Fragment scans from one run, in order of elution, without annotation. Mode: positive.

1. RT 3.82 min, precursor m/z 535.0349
msms = {
    120.0811: 62,
    142.0686: 90,
    144.0843: 123,
    183.9514: 94,
    188.0740: 968,
    199.2087: 37,
    206.8527: 30,
    244.1295: 87,
    259.9684: 61,
    260.9781: 56,
    276.9295: 37,
    278.9890: 57,
    284.2141: 34,
    293.9583: 235,
    294.9410: 49,
    301.9810: 331,
    302.9886: 999,
    313.9820: 36,
    347.9679: 186,
    348.9764: 484,
    535.0361: 455
}

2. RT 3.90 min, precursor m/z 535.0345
msms = {
    120.0810: 46,
    142.0688: 83,
    144.0844: 86,
    183.9516: 74,
    188.0741: 911,
    230.1147: 39,
    244.1285: 79,
    259.9703: 42,
    260.9776: 36,
    293.9575: 169,
    294.9414: 43,
    301.9807: 302,
    302.9883: 999,
    319.9919: 33,
    347.9676: 159,
    348.9763: 462,
    535.0352: 555
}

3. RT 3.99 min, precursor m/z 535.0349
msms = {
    120.0806: 30,
    142.0689: 76,
    144.0838: 77,
    183.9512: 88,
    188.0741: 813,
    203.1026: 39,
    244.1296: 44,
    259.9704: 35,
    260.9775: 30,
    276.9312: 44,
    293.9579: 174,
    301.9806: 330,
    302.9886: 999,
    319.9910: 44,
    347.9675: 141,
    348.9762: 455,
    535.0357: 492
}

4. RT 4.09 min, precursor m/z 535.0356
msms = {
    86.0971: 34,
    142.0687: 79,
    144.0848: 80,
    183.9516: 58,
    188.0741: 865,
    201.9620: 31,
    259.9711: 56,
    260.9784: 44,
    278.9894: 40,
    293.9584: 191,
    301.9807: 330,
    302.9886: 999,
    313.9808: 34,
    319.9919: 41,
    347.9688: 157,
    348.9762: 441,
    535.0360: 509
}

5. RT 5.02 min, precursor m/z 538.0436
msms = {
    304.9889: 291,
    322.9817: 263,
    350.9768: 999
}

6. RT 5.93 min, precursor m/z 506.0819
msms = {
    265.9885: 247,
    283.9991: 189,
    291.0383: 103,
    303.0380: 50,
    319.0151: 999,
    337.0257: 268,
    435.0450: 78,
    460.0943: 39,
    506.0821: 637
}

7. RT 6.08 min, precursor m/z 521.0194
msms = {
    120.0812: 33,
    128.0529: 116,
    130.0684: 45,
    174.0585: 999,
    182.9433: 35,
    183.9514: 76,
    260.9774: 34,
    276.9319: 74,
    278.9889: 34,
    293.9575: 97,
    294.9422: 58,
    301.9808: 868,
    302.9886: 846,
    313.9818: 42,
    319.9947: 88,
    329.9572: 35,
    347.9686: 296,
    348.9766: 366,
    475.0151: 53,
    477.0293: 40,
    521.0199: 641
}

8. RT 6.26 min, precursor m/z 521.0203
msms = {
    101.9903: 36,
    120.0815: 88,
    128.0528: 146,
    173.0721: 60,
    174.0585: 999,
    183.9521: 67,
    190.0320: 147,
    212.0748: 70,
    215.1207: 67,
    247.0947: 42,
    254.0811: 124,
    276.9326: 77,
    277.9780: 46,
    282.9583: 50,
    291.0839: 44,
    293.9584: 149,
    294.9433: 70,
    301.9809: 897,
    302.9886: 880,
    312.7004: 85,
    312.7318: 87,
    319.9905: 47,
    323.0561: 84,
    327.0289: 64,
    347.9688: 319,
    348.9766: 397,
    475.0110: 55,
    521.0188: 551
}

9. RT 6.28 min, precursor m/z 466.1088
msms = {
    112.0218: 62,
    116.0168: 41,
    126.0551: 32,
    130.0324: 32,
    137.0058: 34,
    142.0322: 39,
    154.0321: 39,
    158.0094: 70,
    172.0603: 150,
    178.0322: 53,
    180.0477: 151,
    190.0323: 103,
    222.0040: 121,
    277.0468: 52,
    293.0410: 144,
    295.0569: 999
}

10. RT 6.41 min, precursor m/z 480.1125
msms = {
    102.0379: 62,
    112.1124: 140,
    142.0688: 57,
    144.0840: 83,
    178.0321: 396,
    180.0481: 73,
    188.0740: 153,
    190.0322: 999,
    191.0398: 74,
    196.0808: 55,
    206.0511: 60,
    207.0589: 73,
    212.0738: 68,
    214.0723: 101,
    222.0047: 120,
    230.0667: 211,
    246.0828: 67,
    261.0690: 112,
    274.0562: 213,
    293.0412: 494,
    295.0568: 62,
    312.7765: 55,
    312.8056: 60,
    315.1156: 99,
    365.0988: 280,
    379.0619: 77,
    436.1162: 56,
    480.1081: 626
}

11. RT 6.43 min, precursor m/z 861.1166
msms = {
    142.0686: 51,
    144.0849: 68,
    188.0742: 754,
    254.0455: 34,
    293.9582: 140,
    301.9803: 286,
    302.9890: 511,
    347.9695: 108,
    348.9769: 322,
    535.0358: 999
}

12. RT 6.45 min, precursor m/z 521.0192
msms = {
    86.0969: 62,
    121.0157: 38,
    128.0533: 70,
    130.0682: 38,
    174.0585: 999,
    190.0321: 77,
    247.0930: 59,
    254.0813: 44,
    259.9688: 49,
    260.9785: 48,
    262.0752: 38,
    276.9325: 68,
    292.0609: 41,
    293.9582: 141,
    294.9421: 61,
    301.9806: 884,
    302.9885: 723,
    312.7341: 69,
    312.7632: 72,
    313.9814: 44,
    319.9927: 68,
    327.0318: 48,
    347.9696: 303,
    348.9767: 357,
    475.0191: 51,
    480.8705: 35,
    521.0200: 570
}

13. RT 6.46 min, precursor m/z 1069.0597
msms = {
    142.0690: 78,
    144.0848: 69,
    188.0740: 769,
    277.9804: 41,
    293.9581: 178,
    301.9808: 267,
    302.9889: 593,
    313.9805: 46,
    319.9920: 49,
    347.9685: 93,
    348.9760: 304,
    534.9530: 53,
    535.0356: 999,
    612.7912: 30,
    712.2304: 34
}

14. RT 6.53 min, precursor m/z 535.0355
msms = {
    142.0686: 89,
    144.0842: 90,
    183.9515: 80,
    188.0741: 925,
    259.9699: 50,
    260.9775: 41,
    276.9311: 32,
    278.9886: 32,
    293.9579: 188,
    301.9807: 327,
    302.9886: 999,
    319.9937: 31,
    347.9685: 156,
    348.9764: 477,
    535.0356: 479
}

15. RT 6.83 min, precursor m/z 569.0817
msms = {
    78.0078: 44,
    112.0216: 63,
    120.0450: 59,
    137.0233: 73,
    150.0250: 135,
    151.0326: 252,
    178.0324: 335,
    183.0046: 207,
    190.0323: 999,
    213.0149: 182,
    222.0035: 81,
    224.0200: 93,
    312.7894: 102,
    328.0578: 883,
    551.0692: 136,
    569.0800: 257
}

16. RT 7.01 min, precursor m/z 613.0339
msms = {
    203.0275: 71,
    219.9887: 259,
    261.0152: 144,
    307.0207: 999
}

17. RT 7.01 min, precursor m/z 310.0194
msms = {
    88.9863: 14,
    143.9739: 18,
    203.0275: 34,
    204.0308: 99,
    205.0221: 30,
    206.0263: 88,
    220.9918: 25,
    221.9840: 148,
    222.9874: 470,
    230.0462: 27,
    232.0419: 26,
    262.0179: 17,
    263.0107: 34,
    264.0140: 368,
    266.0294: 29,
    310.0198: 999
}

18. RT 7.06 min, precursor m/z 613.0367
msms = {
    203.0272: 81,
    219.9888: 230,
    261.0157: 134,
    307.0208: 999
}

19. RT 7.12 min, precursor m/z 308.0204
msms = {
    86.9905: 32,
    105.0009: 20,
    141.9780: 20,
    203.0275: 70,
    204.0308: 198,
    219.9887: 152,
    220.9917: 509,
    230.0464: 53,
    261.0152: 30,
    262.0182: 423,
    264.0342: 33,
    308.0236: 999
}

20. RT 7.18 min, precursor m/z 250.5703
msms = {
    79.0549: 37,
    81.0705: 69,
    90.0378: 999,
    101.0060: 59,
    113.0423: 73,
    115.0579: 39,
    119.0164: 95,
    120.0446: 73,
    133.0269: 217,
    136.0429: 486,
    141.0607: 44,
    142.0695: 63,
    160.0505: 342,
    161.0710: 143,
    174.0479: 314,
    178.0318: 80,
    179.0399: 79,
    182.0641: 36,
    183.0535: 34,
    188.0739: 39,
    190.0322: 677,
    191.0357: 39,
    200.0741: 256,
    207.0587: 264,
    212.0742: 521,
    223.0121: 44,
    228.0703: 35,
    246.0622: 79
}

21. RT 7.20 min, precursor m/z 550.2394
msms = {
    138.0551: 30,
    208.0583: 602,
    267.1935: 188,
    452.2622: 999
}

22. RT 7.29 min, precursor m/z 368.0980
msms = {
    126.0552: 9,
    172.0605: 47,
    182.0637: 8,
    183.0672: 9,
    184.0590: 6,
    185.0628: 7,
    190.0321: 16,
    191.0355: 21,
    192.0272: 15,
    193.0311: 18,
    200.0740: 63,
    201.0773: 73,
    202.0689: 61,
    203.0728: 60,
    212.0741: 107,
    213.0773: 145,
    214.0687: 99,
    215.0727: 127,
    248.0571: 32,
    249.0606: 50,
    368.0985: 999
}

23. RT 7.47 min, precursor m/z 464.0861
msms = {
    86.0969: 54,
    113.0423: 64,
    121.1412: 37,
    133.0857: 46,
    159.1486: 42,
    166.0685: 109,
    178.0324: 130,
    190.0327: 66,
    198.0577: 45,
    200.0559: 73,
    203.0280: 98,
    210.0587: 92,
    219.9883: 49,
    222.0221: 598,
    244.0465: 326,
    258.0266: 49,
    258.9999: 62,
    261.0146: 64,
    273.0148: 46,
    291.0258: 576,
    301.0465: 82,
    305.0049: 999,
    329.0415: 152,
    343.0207: 894,
    343.0601: 75,
    348.1285: 42,
    419.9604: 65,
    420.0876: 102
}

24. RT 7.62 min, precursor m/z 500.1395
msms = {
    112.0219: 54,
    113.0424: 63,
    116.0173: 66,
    130.0328: 42,
    137.0061: 73,
    158.0094: 52,
    161.0709: 145,
    173.0714: 60,
    178.0321: 201,
    179.0405: 83,
    180.0479: 139,
    186.0589: 51,
    190.0323: 999,
    206.0277: 306,
    207.0595: 149,
    212.0745: 169,
    222.0048: 59,
    273.0162: 72,
    286.0223: 106,
    293.0420: 46,
    294.0844: 91,
    295.0569: 384,
    305.0422: 77,
    312.8000: 51,
    365.0995: 444,
    383.1103: 43,
    482.0660: 108,
    500.1338: 604
}

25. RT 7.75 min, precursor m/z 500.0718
msms = {
    112.0219: 108,
    113.0427: 47,
    116.0167: 93,
    130.0323: 54,
    137.0058: 122,
    142.0322: 70,
    154.0321: 95,
    158.0094: 82,
    161.0713: 108,
    178.0323: 236,
    179.0400: 44,
    180.0478: 350,
    186.0578: 45,
    190.0322: 757,
    192.0480: 67,
    206.0273: 326,
    207.0588: 93,
    208.0422: 38,
    212.0740: 135,
    222.0043: 62,
    224.0201: 56,
    275.0305: 58,
    277.0468: 80,
    294.0828: 90,
    295.0572: 999,
    303.0246: 123,
    365.1001: 289,
    482.0651: 68
}

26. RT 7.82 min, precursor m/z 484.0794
msms = {
    120.0448: 33,
    142.0323: 42,
    173.0709: 33,
    178.0317: 40,
    190.0323: 999,
    191.0370: 44,
    192.0280: 52,
    222.0042: 94,
    224.0205: 61,
    234.0577: 57,
    295.0575: 225,
    296.0591: 68,
    297.0512: 362,
    305.0413: 109,
    307.0577: 85,
    331.0577: 174,
    365.0450: 178,
    484.0804: 295
}

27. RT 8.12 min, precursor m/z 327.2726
msms = {
    77.0060: 367,
    95.0164: 999,
    95.0862: 31,
    97.1019: 30,
    109.0322: 40,
    118.0324: 77,
    312.8512: 42,
    312.8855: 33,
    327.2735: 561
}

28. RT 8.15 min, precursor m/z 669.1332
msms = {
    112.0220: 38,
    158.0094: 39,
    178.0323: 269,
    190.0322: 999,
    217.0421: 41,
    222.0047: 89,
    224.0200: 596,
    231.0595: 47,
    243.0591: 118,
    259.0536: 511,
    261.0701: 46,
    275.0310: 34,
    276.0719: 33,
    277.0473: 76,
    367.0579: 121,
    379.0562: 161,
    394.0681: 40,
    411.0287: 49,
    464.0545: 93,
    482.0666: 690,
    669.1321: 92
}

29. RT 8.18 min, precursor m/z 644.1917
msms = {
    142.0322: 77,
    163.0754: 152,
    173.0710: 38,
    190.0322: 311,
    261.0697: 36,
    295.0570: 999,
    350.1415: 43
}

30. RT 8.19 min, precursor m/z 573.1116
msms = {
    100.0219: 56,
    112.0220: 260,
    144.0476: 125,
    154.0320: 164,
    155.0395: 49,
    156.0477: 51,
    158.0094: 317,
    171.0590: 77,
    178.0324: 370,
    188.0195: 50,
    190.0322: 999,
    205.0452: 64,
    207.0592: 162,
    214.0356: 73,
    224.0208: 98,
    243.0590: 61,
    277.0462: 205,
    297.0728: 729,
    297.1057: 48,
    304.0569: 42,
    333.0726: 678,
    367.0598: 182,
    379.0565: 47,
    394.0717: 281,
    396.0847: 73,
    466.0673: 42,
    539.1223: 55,
    573.1116: 262
}

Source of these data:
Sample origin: Escherichia coli
Acquired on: Q Exactive
Preparation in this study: Culture extracts and standards analysed by LC-MS on a Q Exactive, native mode or chelomics mode with post-column metal (Fe, Cu, Zn) addition.
Strain: Nissle
Method: chelomics
Material: culture extract
Treatment: domoic acid
Study: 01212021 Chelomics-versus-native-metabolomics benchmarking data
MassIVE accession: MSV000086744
